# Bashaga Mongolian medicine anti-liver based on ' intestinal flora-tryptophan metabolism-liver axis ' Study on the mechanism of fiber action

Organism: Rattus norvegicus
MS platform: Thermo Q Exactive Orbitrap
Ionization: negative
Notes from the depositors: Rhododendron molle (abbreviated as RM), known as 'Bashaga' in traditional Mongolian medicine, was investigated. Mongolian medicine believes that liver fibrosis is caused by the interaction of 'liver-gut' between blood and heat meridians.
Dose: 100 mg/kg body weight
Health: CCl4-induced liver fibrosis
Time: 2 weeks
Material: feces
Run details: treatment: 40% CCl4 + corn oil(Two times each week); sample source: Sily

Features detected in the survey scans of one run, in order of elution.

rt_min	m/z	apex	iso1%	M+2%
3.27	264.0874	8.4e4	-	-
3.27	155.8647	8.4e4	-	-
3.31	263.0595	5.8e5	-	-
3.31	301.1291	5.1e5	19	-
3.31	461.1850	3.6e5	-	-
3.31	271.1187	3.5e5	-	-
3.31	281.0700	3.3e5	-	-
3.31	425.1031	3.2e5	-	-
3.31	243.1711	3.2e5	-	-
3.31	409.2809	2.9e5	-	-
3.31	485.1120	2.6e5	-	-
3.31	289.1115	2.5e5	14	-
3.31	349.0960	2.5e5	-	-
3.31	305.0701	2.5e5	-	-
3.31	257.0675	2.5e5	-	-
3.31	472.2765	2.5e5	-	-
3.31	513.1067	2.3e5	-	-
3.31	135.8936	2.2e5	-	-
3.31	277.0751	2.2e5	-	-
3.31	257.0602	2.2e5	-	-
3.31	295.0491	2.0e5	-	-
3.31	471.1330	1.8e5	-	-
3.31	359.0440	1.6e5	-	-
3.31	435.1299	1.6e5	-	-
3.31	321.0437	1.5e5	-	-
3.31	443.2285	1.4e5	-	-
3.31	245.1028	1.4e5	-	-
3.31	389.0906	1.3e5	-	-
3.31	391.1060	1.3e5	-	-
3.31	411.1115	1.1e5	-	-
3.31	275.0597	9.4e4	-	-
3.31	505.1740	9.0e4	-	-
3.31	261.0805	8.9e4	-	-
3.31	183.0290	8.4e4	-	-
3.31	403.0700	8.0e4	-	-
3.31	356.0461	6.1e4	-	-
3.31	137.8907	5.2e4	-	-
3.31	450.1887	4.8e4	-	-
3.31	287.1134	4.8e4	-	-
3.34	176.0344	6.6e5	-	-
3.34	261.1341	5.9e5	-	-
3.34	136.8905	5.9e5	-	-
3.34	351.0543	5.0e5	-	-
3.34	527.0861	4.1e5	-	-
3.34	363.1592	4.1e5	-	-
3.34	235.0642	4.0e5	-	-
3.34	343.0854	4.0e5	-	-
3.34	227.0567	3.8e5	-	-
3.34	413.0992	3.8e5	-	-
3.34	539.1701	3.4e5	-	-
3.34	279.0908	3.2e5	-	-
3.34	329.1604	3.1e5	-	-
3.34	483.0960	3.1e5	-	-
3.34	387.1228	2.8e5	-	-
3.34	594.2410	2.6e5	-	-
3.34	339.1113	2.6e5	-	-
3.34	274.0331	2.5e5	-	-
3.34	189.1125	2.3e5	-	-
3.34	295.0851	2.0e5	-	-
3.34	463.1639	2.0e5	-	-
3.34	397.1866	2.0e5	-	-
3.34	291.0237	1.8e5	-	-
3.34	296.1136	1.8e5	-	-
3.34	459.1690	1.7e5	-	-
3.34	299.0705	1.7e5	-	-
3.34	267.0883	1.6e5	-	-
3.34	345.0650	1.5e5	-	-
3.34	335.0804	1.5e5	-	-
3.34	247.0643	1.4e5	-	-
3.34	453.0853	1.4e5	-	-
3.34	226.0587	1.4e5	-	-
3.34	331.0857	1.4e5	-	-
3.34	297.0981	1.4e5	-	-
3.34	347.0804	1.3e5	-	-
3.34	256.0699	1.3e5	-	-
3.34	393.1218	1.3e5	-	-
3.34	439.1064	1.3e5	-	-
3.34	132.9223	1.3e5	-	-
3.34	213.1127	1.1e5	-	-
3.34	243.0872	1.1e5	-	-
3.34	132.8990	1.0e5	-	-
3.34	317.0698	1.0e5	-	-
3.34	233.0486	9.1e4	-	-
3.34	113.9250	9.0e4	-	-
3.34	507.1902	8.8e4	-	-
3.34	300.1928	8.7e4	-	-
3.34	333.1554	8.2e4	-	-
3.34	477.1428	7.9e4	-	-
3.34	303.0552	7.6e4	-	-
3.38	269.0415	6.5e5	-	-
3.38	201.0761	4.4e5	-	-
3.38	333.1346	3.8e5	-	-
3.38	271.0823	2.0e5	-	-
3.38	151.0390	9.7e4	-	-
3.38	194.0452	8.7e4	-	-
3.41	435.2056	6.2e5	26	-
3.41	379.1761	6.1e5	-	-
3.41	467.0651	3.2e5	-	-
3.41	365.1269	2.7e5	-	-
3.41	351.1479	2.3e5	-	-
3.41	197.1176	2.3e5	-	-
3.41	417.1584	2.2e5	-	-
3.41	501.1434	1.6e5	-	-
3.41	262.0713	1.2e5	-	-
3.41	194.9051	1.0e5	-	-
3.41	331.1396	9.9e4	-	-
3.45	486.2531	5.8e5	-	-
3.45	635.2717	5.4e5	-	-
3.45	287.0958	4.9e5	-	-
3.45	361.1408	4.8e5	-	-
3.45	255.0871	4.5e5	-	-
3.45	314.1066	4.4e5	-	-
3.45	377.2179	3.3e5	-	-
3.45	303.6064	3.3e5	-	-
3.45	323.1168	3.2e5	-	-
3.45	515.1225	3.0e5	-	-
3.45	159.0652	3.0e5	-	-
3.45	327.1449	2.6e5	-	-
3.45	544.2577	2.1e5	-	-
3.45	215.1283	1.7e5	-	-
3.45	393.1565	1.5e5	-	-
3.45	337.0959	1.5e5	-	-
3.45	233.1390	1.5e5	-	-
3.45	411.2028	1.3e5	-	-
3.45	427.1794	1.3e5	-	-
3.45	421.2442	1.1e5	-	-
3.45	451.2547	9.0e4	-	-
3.45	553.3226	8.3e4	-	-
3.45	469.2103	8.2e4	-	-
3.45	197.0811	8.2e4	-	-
3.45	345.1554	8.0e4	-	-
3.45	459.1321	7.6e4	-	-
3.49	295.1219	5.0e5	-	-
3.49	128.0089	2.2e5	-	-
3.49	249.0800	1.8e5	-	-
3.49	213.0761	1.5e5	-	-
3.52	343.0488	6.4e5	-	-
3.52	671.2751	6.0e5	-	-
3.52	265.1055	5.3e5	-	-
3.52	466.2919	4.8e5	-	-
3.52	239.0960	3.2e5	-	-
3.52	133.0647	3.2e5	-	-
3.52	253.1078	2.9e5	-	-
3.52	254.0127	2.6e5	-	-
3.52	203.1281	2.4e5	-	-
3.52	323.0803	2.3e5	-	-
3.52	424.2193	2.2e5	-	-
3.52	415.1425	2.0e5	-	-
3.52	631.2403	1.7e5	-	-
3.52	329.0697	1.6e5	-	-
3.52	304.6143	1.6e5	-	-
3.52	341.0701	1.4e5	-	-
3.52	482.2867	1.3e5	-	-
3.52	280.1191	1.2e5	-	-
3.52	425.0908	1.2e5	-	-
3.52	234.0563	9.9e4	-	-
3.52	443.1380	9.8e4	-	-
3.52	419.0982	9.3e4	-	-
3.56	423.0753	3.7e5	-	-
3.56	201.1125	3.7e5	-	-
3.56	836.5853	2.4e5	-	-
3.56	591.2823	2.3e5	-	-
3.56	665.2823	2.1e5	-	-
3.56	461.1486	2.0e5	-	-
3.56	303.1811	1.9e5	-	-
3.56	299.1134	1.5e5	-	-
3.56	355.1428	1.4e5	-	-
3.56	437.1473	1.1e5	-	-
3.56	261.1705	1.0e5	-	-
3.56	473.2205	9.2e4	-	-
3.59	307.1219	6.3e5	-	-
3.59	231.1233	5.1e5	-	-
3.59	254.1032	4.0e5	-	-
3.59	196.0066	4.0e5	-	-
3.59	275.1500	2.8e5	-	-
3.59	323.1610	2.4e5	-	-
3.59	457.1175	1.9e5	-	-
3.59	171.0654	1.6e5	-	-
3.63	345.1008	6.3e5	-	-
3.63	441.1222	6.0e5	-	-
3.63	349.1324	5.9e5	-	-
3.63	333.1918	3.9e5	-	-
3.63	407.2651	3.7e5	-	-
3.63	319.2124	3.4e5	-	-
3.63	435.1667	3.3e5	-	-
3.63	456.2816	3.1e5	-	-
3.63	393.2860	3.1e5	-	-
3.63	399.0836	2.6e5	-	-
3.63	413.0545	2.4e5	-	-
3.63	423.2963	2.2e5	-	-
3.63	545.3328	1.7e5	-	-
3.63	461.0547	1.5e5	-	-
3.63	315.1449	1.5e5	-	-
3.63	439.1640	1.4e5	-	-
3.63	455.2649	1.3e5	-	-
3.63	311.1161	1.3e5	-	-
3.63	252.0875	1.3e5	-	-
3.63	281.0776	1.1e5	-	-
3.63	181.0134	9.3e4	-	-
3.66	417.1193	6.4e5	33	-
3.66	285.1342	5.7e5	-	-
3.66	237.0801	5.6e5	-	-
3.66	209.0809	5.5e5	-	-
3.66	313.1655	5.1e5	16	-
3.66	369.2279	4.3e5	-	-
3.66	403.1410	3.7e5	-	-
3.66	347.1499	3.6e5	-	-
3.66	341.1031	3.4e5	-	-
3.66	339.0939	3.3e5	-	-
3.66	281.0698	3.3e5	-	-
3.66	327.0905	3.1e5	-	-
3.66	269.1029	2.7e5	-	-
3.66	373.0951	2.5e5	-	-
3.66	417.2131	2.3e5	-	-
3.66	453.2968	2.0e5	-	-
3.66	515.3223	1.9e5	-	-
3.66	519.2265	1.9e5	-	-
3.66	317.1603	1.8e5	-	-
3.66	419.2285	1.7e5	-	-
3.66	491.1954	1.6e5	-	-
3.66	227.0665	1.5e5	-	-
3.66	669.2587	1.5e5	-	-
3.70	239.0556	5.9e5	-	-
3.70	364.1611	5.2e5	33	-
3.70	309.1013	5.1e5	-	-
3.70	405.2492	4.8e5	-	-
3.70	401.1250	4.8e5	-	-
3.70	579.1506	4.7e5	-	-
3.70	301.1477	4.2e5	-	-
3.70	401.1632	3.5e5	-	-
3.70	331.1762	3.5e5	-	-
3.70	297.1339	3.4e5	-	-
3.70	513.3066	3.4e5	-	-
3.70	475.1638	3.2e5	-	-
3.70	543.3179	3.1e5	-	-
3.70	656.3293	3.0e5	-	-
3.70	465.1792	2.9e5	-	-
3.70	450.2973	2.8e5	-	-
3.70	375.2024	2.7e5	-	-
3.70	379.1429	2.6e5	-	-
3.70	619.3153	2.6e5	-	-
3.70	425.2180	2.5e5	-	-
3.70	475.2363	2.5e5	-	-
3.70	511.2908	2.5e5	-	-
3.70	283.0854	2.4e5	-	-
3.70	530.2533	2.4e5	-	-
3.70	211.0968	2.4e5	-	-
3.70	573.2731	2.4e5	-	-
3.70	377.1611	2.3e5	-	-
3.70	445.1533	2.3e5	-	-
3.70	635.3098	2.2e5	-	-
3.70	526.3096	2.1e5	-	-
3.70	573.2352	2.0e5	-	-
3.70	267.0907	2.0e5	-	-
3.70	431.1353	1.8e5	-	-
3.70	353.1605	1.7e5	-	-
3.70	621.3299	1.5e5	-	-
3.73	225.1126	6.6e5	-	-
3.73	429.1582	4.9e5	32	-
3.73	269.1393	4.6e5	-	-
3.73	429.1949	4.0e5	-	-
3.73	268.0643	4.0e5	-	-
3.73	357.1918	3.9e5	-	-
3.73	347.2075	3.7e5	-	-
3.73	559.2576	2.9e5	-	-
3.73	613.1916	2.9e5	-	-
3.73	445.1894	2.6e5	-	-
3.73	399.2022	2.5e5	-	-
3.73	483.2597	2.5e5	-	-
3.73	589.3034	2.3e5	58	-
3.73	301.1116	2.3e5	-	-
3.73	244.0695	2.3e5	-	-
3.73	489.1796	2.1e5	-	-
3.73	303.1248	1.9e5	-	-
3.73	439.2358	1.8e5	-	-
3.73	171.1017	1.7e5	-	-
3.77	383.0771	5.7e5	-	-
3.77	383.2075	5.5e5	-	-
3.77	375.1086	5.3e5	-	-
3.77	241.1440	5.2e5	-	-
3.77	305.1172	5.0e5	-	-
3.77	247.1547	4.3e5	-	-
3.77	229.1077	4.1e5	-	-
3.77	363.1095	3.6e5	-	-
3.77	259.1812	3.0e5	-	-
3.77	383.2438	2.9e5	-	-
3.77	631.2767	2.3e5	-	-
3.77	221.0848	2.3e5	-	-
3.77	541.3017	2.2e5	-	-
3.77	255.1236	2.0e5	-	-
3.77	447.2050	1.7e5	-	-
3.77	521.2751	1.5e5	-	-
3.80	467.1344	5.3e5	-	-
3.80	299.0957	5.1e5	-	-
3.80	333.1374	4.6e5	-	-
3.80	409.2225	4.5e5	-	-
3.80	311.1499	4.1e5	-	-
3.80	381.1586	4.1e5	-	-
3.80	615.2086	4.0e5	-	-
3.80	335.1168	4.0e5	-	-
3.80	503.2322	3.9e5	-	-
3.80	239.1284	3.8e5	-	-
3.80	555.1870	3.8e5	-	-
3.80	249.0800	3.4e5	-	-
3.80	297.1705	3.3e5	-	-
3.80	327.1811	3.3e5	-	-
3.80	473.1847	3.0e5	-	-
3.80	571.2565	2.9e5	-	-
3.80	597.1605	2.9e5	-	-
3.80	574.3050	2.3e5	-	-
3.80	467.1952	2.3e5	-	-
3.80	261.0800	2.2e5	-	-
3.80	227.0920	2.1e5	-	-
3.80	315.0905	2.0e5	-	-
3.80	345.1919	1.9e5	-	-
3.80	305.1504	1.9e5	-	-
3.80	410.1931	1.9e5	-	-
3.80	454.2658	1.7e5	-	-
3.80	603.2829	1.7e5	-	-
3.80	509.2751	1.6e5	-	-
3.80	585.2727	1.5e5	-	-
3.80	563.2882	1.5e5	-	-
3.84	425.3022	6.1e5	-	-
3.84	433.1897	5.8e5	-	-
3.84	361.0933	5.0e5	-	-
3.84	315.1812	4.6e5	-	-
3.84	447.1687	3.4e5	-	-
3.84	282.0854	3.2e5	-	-
3.84	633.2431	3.1e5	-	-
3.84	499.2003	2.9e5	-	-
3.84	599.1767	2.8e5	-	-
3.84	167.0339	2.7e5	-	-
3.84	289.1115	2.7e5	-	-
3.84	261.1131	2.6e5	-	-
3.84	325.1317	2.3e5	-	-
3.84	513.2154	2.0e5	-	-
3.84	517.2107	2.0e5	-	-
3.84	553.3022	1.8e5	-	-
3.84	433.1513	1.8e5	-	-
3.84	341.1601	1.6e5	-	-
3.87	571.2186	5.9e5	-	-
3.87	470.2295	5.9e5	-	-
3.87	299.1862	4.9e5	-	-
3.87	379.2964	4.4e5	-	-
3.87	631.2388	4.2e5	-	-
3.87	545.2786	3.8e5	-	-
3.87	553.3383	3.7e5	-	-
3.87	541.3382	3.5e5	-	-
3.87	235.1007	3.4e5	-	-
3.87	317.1504	3.3e5	-	-
3.87	575.2877	3.2e5	-	-
3.87	403.1791	2.7e5	-	-
3.87	643.3343	2.6e5	-	-
3.87	533.2953	2.5e5	-	-
3.87	413.2545	2.5e5	-	-
3.87	497.2211	2.5e5	-	-
3.87	445.2592	2.5e5	-	-
3.87	267.1237	2.4e5	-	-
3.87	371.1160	2.4e5	-	-
3.87	382.2317	2.2e5	-	-
3.87	399.1475	2.2e5	-	-
3.87	379.1765	2.1e5	-	-
3.87	515.2312	2.0e5	-	-
3.87	587.2518	1.8e5	-	-
3.87	419.2648	1.6e5	-	-
3.87	303.1086	1.6e5	-	-
3.87	452.2501	1.6e5	-	-
3.87	471.1690	1.6e5	-	-
3.87	569.3328	1.5e5	-	-
3.87	402.2212	1.4e5	-	-
3.87	397.2592	1.3e5	-	-
3.91	881.3970	6.3e5	50	-
3.91	431.0437	6.3e5	-	-
3.91	495.2962	5.9e5	-	-
3.91	409.2593	5.6e5	-	-
3.91	527.2677	5.6e5	-	-
3.91	337.1657	5.5e5	-	-
3.91	489.2523	5.0e5	-	-
3.91	539.3224	4.8e5	42	-
3.91	420.2137	4.5e5	-	-
3.91	567.3532	4.1e5	-	-
3.91	645.2552	4.0e5	-	-
3.91	279.1234	3.9e5	-	-
3.91	425.1852	3.8e5	-	-
3.91	537.3073	3.5e5	-	-
3.91	523.2910	3.5e5	-	-
3.91	437.2208	3.4e5	-	-
3.91	539.1921	3.3e5	-	-
3.91	499.3277	3.2e5	-	-
3.91	267.1600	3.2e5	-	-
3.91	265.1443	3.0e5	-	-
3.91	391.1041	3.0e5	-	-
3.91	417.1951	3.0e5	-	-
3.91	617.2990	2.6e5	-	-
3.91	555.3173	2.5e5	-	-
3.91	493.2801	2.5e5	-	-
3.91	561.2733	2.3e5	-	-
3.91	329.1967	2.2e5	-	-
3.91	163.0390	2.1e5	-	-
3.91	353.1968	2.0e5	-	-
